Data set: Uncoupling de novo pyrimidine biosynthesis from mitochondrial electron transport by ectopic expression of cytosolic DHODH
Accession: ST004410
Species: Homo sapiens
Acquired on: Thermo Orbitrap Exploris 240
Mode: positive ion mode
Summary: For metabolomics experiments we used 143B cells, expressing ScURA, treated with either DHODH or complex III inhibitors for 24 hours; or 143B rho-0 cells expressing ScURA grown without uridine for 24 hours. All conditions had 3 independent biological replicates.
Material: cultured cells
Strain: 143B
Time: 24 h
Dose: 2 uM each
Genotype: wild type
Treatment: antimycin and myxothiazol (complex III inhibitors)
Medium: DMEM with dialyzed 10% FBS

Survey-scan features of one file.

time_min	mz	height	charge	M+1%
2.43	478.108	8.0e5	1	20
2.43	190.107	6.6e5	-	-
2.43	260.161	4.8e5	1	11
2.43	188.092	4.2e5	-	-
2.43	69.045	2.7e5	-	-
2.43	316.130	1.9e5	-	-
2.43	245.100	1.7e5	-	-
2.43	210.110	1.4e5	-	-
2.43	343.198	1.3e5	-	-
2.43	494.082	9.9e4	-	-
2.43	252.109	9.6e4	-	-
2.43	140.071	9.6e4	-	-
2.43	83.060	8.8e4	-	-
2.43	246.170	7.0e4	-	-
2.44	269.161	1.3e5	-	-
2.46	118.086	1.1e6	1	5
2.46	146.027	7.5e5	1	7
2.46	209.102	2.1e5	-	-
2.46	121.040	2.0e5	-	-
2.46	282.142	1.3e5	-	-
2.46	280.129	9.3e4	-	-
2.46	500.090	8.4e4	-	-
2.47	139.050	7.3e5	1	6
2.49	150.055	6.8e5	1	10
2.49	271.075	5.2e5	1	10
2.51	167.081	6.4e4	-	-
2.52	240.143	1.0e5	-	-
2.52	128.954	9.5e4	-	-
2.55	223.108	1.7e5	-	-
2.55	238.107	5.9e4	-	-
2.57	156.102	1.9e5	-	-
2.58	212.033	7.1e4	-	-
2.58	62.982	6.2e4	-	-
2.60	174.112	2.1e5	-	-
2.60	156.981	1.7e5	-	-
2.66	90.055	1.0e5	-	-
2.68	232.154	4.2e5	1	14
2.69	399.128	1.2e5	-	-
2.69	304.074	1.2e5	-	-
2.71	195.123	4.5e5	-	-
2.71	377.146	2.9e5	1	19
2.71	481.212	1.0e5	-	-
2.71	266.113	6.1e4	-	-
2.72	362.059	8.1e4	-	-
2.74	226.927	7.4e4	-	-
2.75	166.086	5.3e5	-	-
2.75	242.091	1.2e5	-	-
2.75	220.163	1.1e5	-	-
2.75	220.099	7.8e4	-	-
2.75	220.071	6.2e4	-	-
2.75	220.140	5.9e4	-	-
2.77	258.074	8.0e5	-	-
2.77	222.125	2.7e5	-	-
2.77	90.055	2.0e5	-	-
2.77	220.106	1.6e5	-	-
2.77	223.126	1.2e5	-	-
2.77	268.127	1.0e5	-	-
2.78	220.111	8.1e5	-	-
2.78	220.108	3.3e5	-	-
2.78	246.114	1.3e5	-	-
2.78	220.101	1.1e5	-	-
2.78	423.183	1.1e5	-	-
2.78	243.097	7.8e4	-	-
2.80	505.175	2.1e5	-	-
2.80	98.024	1.3e5	-	-
2.80	499.167	6.7e4	-	-
2.80	116.034	6.6e4	-	-
2.80	724.286	6.2e4	-	-
2.82	184.097	8.0e5	1	13
2.82	259.077	1.1e5	-	-
2.82	694.281	6.1e4	-	-
2.83	453.188	7.0e5	-	-
2.83	483.193	6.5e5	1	24
2.83	480.232	1.2e5	-	-
2.83	396.332	9.8e4	-	-
2.85	264.082	5.4e5	1	11
2.85	221.115	4.2e5	1	9
2.85	85.076	1.5e5	-	-
2.85	157.988	5.9e4	-	-
2.86	220.112	9.5e5	-	-
2.86	220.125	7.9e5	-	-
2.86	475.170	2.3e5	-	-
2.86	176.038	7.4e4	-	-
2.86	178.053	6.2e4	-	-
2.88	220.111	7.7e5	-	-
2.88	454.192	1.5e5	-	-
2.88	220.104	1.4e5	-	-
2.88	150.112	1.2e5	-	-
2.88	134.027	1.1e5	-	-
2.88	242.106	7.6e4	-	-
2.88	89.107	6.0e4	-	-
2.89	307.131	1.2e5	-	-
2.89	260.072	6.2e4	-	-
2.91	323.181	1.6e5	-	-
2.91	220.131	1.2e5	-	-
2.91	160.097	7.5e4	-	-
2.91	220.101	7.4e4	-	-
2.91	305.135	7.2e4	-	-
2.91	546.218	6.0e4	-	-
2.92	306.122	1.9e5	-	-
2.92	175.108	1.3e5	-	-
2.92	242.094	1.0e5	-	-
2.92	327.106	7.5e4	-	-
2.92	220.163	7.1e4	-	-
2.94	171.149	6.1e5	-	-
2.94	195.123	4.9e5	-	-
2.94	280.056	7.1e4	-	-
2.96	240.143	1.2e5	-	-
2.96	435.177	1.0e5	-	-
2.96	220.073	6.1e4	-	-
2.99	305.136	6.6e4	-	-
2.99	226.925	6.1e4	-	-
3.00	305.113	6.2e4	-	-
3.02	194.085	8.7e5	-	-
3.02	594.210	1.4e5	1	29
3.02	616.191	1.0e5	-	-
3.02	290.124	6.6e4	-	-
3.03	195.123	4.5e5	-	-
3.03	479.192	7.9e4	-	-
3.06	120.081	8.8e5	-	-
3.06	162.076	8.3e4	-	-
3.06	103.087	7.4e4	-	-
3.08	303.145	6.3e4	-	-
3.11	205.118	1.7e5	-	-
3.13	375.099	8.9e5	-	-
3.13	309.127	1.2e5	1	24
3.13	255.098	8.5e4	-	-
3.13	564.205	6.0e4	-	-
3.16	195.123	4.7e5	-	-
3.16	397.081	2.0e5	1	21
3.17	246.145	2.0e5	-	-
3.17	376.102	1.5e5	-	-
3.17	355.123	5.9e4	-	-
3.19	194.085	1.0e6	-	-
3.19	355.113	1.7e5	-	-
3.19	136.062	1.3e5	-	-
3.19	391.073	1.2e5	1	20
3.20	96.044	1.0e5	-	-
3.22	586.187	1.3e5	-	-
3.24	608.169	7.3e4	-	-
3.28	166.081	1.2e5	-	-
3.28	253.118	6.1e4	-	-
3.30	315.159	8.2e4	-	-
3.31	100.112	9.7e4	-	-
3.33	114.066	1.5e5	-	-
3.35	146.118	1.4e5	-	-
3.35	100.039	8.8e4	-	-
3.38	212.090	8.4e4	-	-
3.39	115.087	3.8e5	-	-
3.39	230.248	1.3e5	-	-
3.41	189.073	9.9e5	1	6
3.41	216.066	2.0e5	-	-
3.41	331.002	6.8e4	-	-
3.42	250.051	5.0e5	-	-
3.42	192.069	7.6e4	-	-
3.42	209.069	5.8e4	-	-
3.44	336.275	1.1e5	1	19
3.44	276.144	7.6e4	-	-
3.45	121.084	7.9e5	-	-
3.45	149.060	4.7e5	-	-
3.47	445.165	2.2e5	-	-
3.47	120.078	8.8e4	-	-
3.49	120.078	2.5e5	-	-
3.49	213.095	9.9e4	-	-
3.49	266.013	6.2e4	-	-
3.50	316.137	8.3e4	-	-
3.50	175.108	7.5e4	-	-
3.52	361.075	1.1e5	-	-
3.53	332.170	2.4e5	-	-
3.53	294.155	2.4e5	-	-
3.53	166.095	1.8e5	-	-
3.53	371.316	7.3e4	-	-
3.55	166.081	1.1e6	-	-
3.55	149.060	9.3e5	-	-
3.55	166.079	2.4e5	-	-
3.55	195.088	2.0e5	-	-
3.55	421.138	1.6e5	-	-
3.55	552.164	1.2e5	1	44
3.55	219.033	1.1e5	-	-
3.55	212.088	1.0e5	-	-
3.55	304.059	6.8e4	-	-
3.55	260.072	6.7e4	-	-
3.55	241.128	6.3e4	-	-
3.55	341.182	6.1e4	-	-
3.56	184.118	1.1e5	-	-
3.56	254.111	1.1e5	-	-
3.56	315.301	6.3e4	-	-
3.56	91.054	6.0e4	-	-
3.58	237.087	8.0e5	1	17
3.58	190.086	4.4e5	-	-
3.58	331.165	1.7e5	-	-
3.58	178.006	1.7e5	-	-
3.58	213.095	1.3e5	-	-
3.58	148.076	6.8e4	-	-
3.59	188.068	7.3e5	-	-
3.59	131.049	5.7e5	1	11
3.59	103.054	4.8e5	-	-
3.59	259.069	4.2e5	-	-
3.59	262.119	2.4e5	-	-
3.59	353.147	1.8e5	-	-
3.59	193.095	1.7e5	-	-
3.59	226.926	1.2e5	-	-
3.59	459.286	1.1e5	-	-
3.59	204.042	9.9e4	-	-
3.59	397.111	9.4e4	-	-
3.59	341.122	8.1e4	-	-
3.59	77.039	7.8e4	-	-
3.61	210.050	9.8e5	1	12
3.61	404.218	7.7e5	1	21
3.61	203.103	6.5e5	1	13
3.61	207.113	2.6e5	-	-
3.61	377.174	2.5e5	1	21
3.61	107.049	2.1e5	-	-
3.61	150.063	1.3e5	-	-
3.61	121.078	9.2e4	-	-
3.61	118.065	7.6e4	-	-
3.61	371.193	6.4e4	-	-
3.61	548.297	6.4e4	-	-
3.61	281.051	6.4e4	-	-
3.61	149.081	6.1e4	-	-
3.63	167.083	5.9e5	-	-
3.63	171.149	5.9e5	-	-
3.63	232.129	1.2e5	-	-
3.63	91.054	9.9e4	-	-
3.63	362.086	8.7e4	-	-
3.63	554.159	6.7e4	-	-
3.64	166.091	1.1e6	-	-
3.64	190.107	7.7e5	-	-
3.64	212.090	1.5e5	-	-
3.64	409.067	1.3e5	-	-
3.64	212.102	1.1e5	-	-
3.64	239.103	6.8e4	-	-
3.64	478.255	6.5e4	-	-
3.64	191.089	6.5e4	-	-
3.66	387.085	1.5e5	-	-
3.66	284.101	1.1e5	-	-
3.66	307.185	7.3e4	-	-
3.67	195.123	4.6e5	-	-
3.67	244.064	1.1e5	-	-
3.69	319.140	1.4e5	-	-
3.69	168.087	7.0e4	-	-
3.70	121.084	9.7e5	-	-
3.70	186.076	1.8e5	-	-
3.70	240.144	1.2e5	-	-
3.70	226.927	6.6e4	-	-
3.72	384.177	1.6e5	-	-
3.72	319.055	1.4e5	-	-
3.72	107.967	8.8e4	-	-
3.73	132.098	1.1e5	-	-
3.73	114.055	7.7e4	-	-
3.78	212.099	1.6e5	-	-
3.78	221.092	9.2e4	-	-
3.81	130.050	1.1e6	-	-
3.81	470.079	8.7e4	-	-
3.83	228.098	1.4e5	-	-
3.84	258.991	9.1e4	-	-
3.92	187.108	2.2e5	-	-
3.94	171.149	5.8e5	-	-
3.94	132.098	3.6e5	-	-
3.97	161.092	1.5e5	-	-
3.97	242.083	1.5e5	-	-
3.98	212.101	8.1e4	-	-
3.98	86.099	5.8e4	-	-
4.00	201.087	6.0e4	-	-
4.01	187.108	2.5e5	1	14
4.01	132.080	9.7e4	-	-
4.01	129.102	9.6e4	-	-
4.03	325.038	3.1e5	1	16
4.03	202.071	8.9e4	-	-
4.05	190.108	6.4e5	-	-
4.05	217.118	1.2e5	-	-
4.06	255.145	1.1e5	-	-
4.08	303.056	4.5e5	-	-
4.08	385.102	2.8e5	-	-
4.08	132.095	1.6e5	-	-
4.08	240.144	1.2e5	-	-
4.08	270.145	1.1e5	-	-
4.09	132.123	1.2e5	-	-
4.09	132.081	7.3e4	-	-
4.09	450.211	7.1e4	-	-
4.09	133.102	6.0e4	-	-
4.11	132.113	1.1e5	-	-
4.11	132.094	9.8e4	-	-
4.11	132.092	8.7e4	-	-
4.11	226.926	8.3e4	-	-
4.11	536.126	7.8e4	-	-
4.12	257.053	1.9e5	-	-
4.12	270.075	1.1e5	-	-
4.12	140.986	7.3e4	-	-
4.14	205.126	9.3e4	-	-
4.14	84.044	9.1e4	-	-
4.15	370.234	8.5e5	-	-
4.15	184.060	1.4e5	-	-
4.17	173.128	2.3e5	-	-
4.17	211.069	2.0e5	-	-
4.17	319.116	1.3e5	-	-
4.17	444.271	8.4e4	-	-
4.17	341.098	8.4e4	-	-
4.18	204.123	7.2e5	-	-
4.18	350.192	1.5e5	-	-
4.18	191.103	1.4e5	-	-
4.18	318.300	7.2e4	-	-
4.18	154.084	6.7e4	-	-
4.18	327.166	5.9e4	-	-
4.20	132.108	2.6e5	-	-
4.20	162.076	1.8e5	-	-
4.20	101.071	1.1e5	-	-
4.20	452.167	8.7e4	-	-
4.23	132.081	1.4e5	-	-
4.23	263.061	8.6e4	-	-
4.23	476.063	5.9e4	-	-
4.23	132.115	5.8e4	-	-
4.25	130.159	9.8e5	1	9
4.25	172.152	8.1e4	-	-
4.26	174.014	5.2e5	1	9
4.28	190.107	8.2e5	-	-
4.28	454.081	7.4e4	-	-
4.34	130.159	8.2e5	-	-
4.34	171.149	5.4e5	-	-
4.35	130.050	9.5e5	-	-
4.35	240.144	1.1e5	-	-
4.39	209.092	7.0e5	1	14
4.40	190.107	8.6e5	-	-
4.40	192.065	2.0e5	-	-
4.40	371.237	1.9e5	-	-
4.40	394.316	6.1e4	-	-
4.45	118.086	3.5e5	-	-
4.45	127.073	1.2e5	-	-
4.45	132.123	1.2e5	-	-
4.48	176.066	1.6e5	-	-
4.48	231.074	1.2e5	-	-
4.48	87.094	8.5e4	-	-
4.49	280.139	1.1e5	-	-
4.51	117.139	1.6e5	-	-
4.53	80.050	7.9e4	-	-
4.53	332.047	7.8e4	-	-
4.53	192.024	5.9e4	-	-
4.54	280.090	1.2e5	-	-
4.54	172.060	7.7e4	-	-
4.54	354.029	7.2e4	-	-
4.54	287.981	6.2e4	-	-
4.56	132.105	7.0e5	-	-
4.56	195.123	4.9e5	-	-
4.56	132.112	9.7e4	-	-
4.57	132.107	2.3e5	-	-
4.57	343.190	1.2e5	-	-
4.57	185.048	8.3e4	-	-
4.59	240.144	1.5e5	-	-
4.59	425.301	1.3e5	-	-
4.59	210.079	6.8e4	-	-
4.60	243.095	6.1e4	-	-
4.62	69.070	3.2e5	-	-
4.62	514.312	9.6e4	1	41
4.63	132.099	5.7e5	-	-
4.63	189.087	4.9e5	-	-
4.63	150.054	1.1e5	-	-
4.63	188.070	9.9e4	-	-
4.63	132.081	8.7e4	-	-
4.63	172.040	8.2e4	-	-
4.63	227.064	7.4e4	-	-
4.65	389.203	1.4e5	-	-
4.66	291.070	8.9e4	-	-
4.70	213.123	7.1e4	-	-
4.73	150.054	1.8e5	-	-
4.73	374.037	6.3e4	-	-
4.76	190.107	9.1e5	-	-
4.76	194.022	2.6e5	-	-
4.77	188.071	1.0e6	-	-
4.77	106.049	9.1e4	-	-
4.77	150.066	6.8e4	-	-
4.79	135.028	1.6e5	-	-
4.79	61.011	6.0e4	-	-
4.80	102.055	2.3e5	-	-
4.80	151.055	1.6e5	-	-
4.80	212.090	1.4e5	-	-
4.80	310.140	1.3e5	-	-
4.80	594.107	1.1e5	-	-
4.80	102.037	6.1e4	-	-
4.82	361.037	5.0e5	1	14
4.82	203.004	2.6e5	-	-
4.82	383.019	2.5e5	1	14
4.82	361.146	1.5e5	-	-
4.82	221.113	1.2e5	-	-
4.82	407.160	9.6e4	-	-
4.82	188.035	8.3e4	-	-
4.82	541.052	6.1e4	-	-
4.84	166.053	2.3e5	-	-
4.84	377.011	9.6e4	-	-
4.85	150.061	2.9e5	-	-
4.85	151.058	2.9e5	-	-
4.85	388.190	2.6e5	-	-
4.85	150.054	2.3e5	-	-
4.85	153.057	8.4e4	-	-
4.85	246.109	6.1e4	-	-
4.87	148.043	2.1e5	-	-
4.88	414.092	4.8e5	1	13
4.88	177.087	8.5e4	-	-
4.90	150.055	2.5e5	-	-
4.90	146.027	7.2e4	-	-
4.91	212.090	9.4e4	-	-
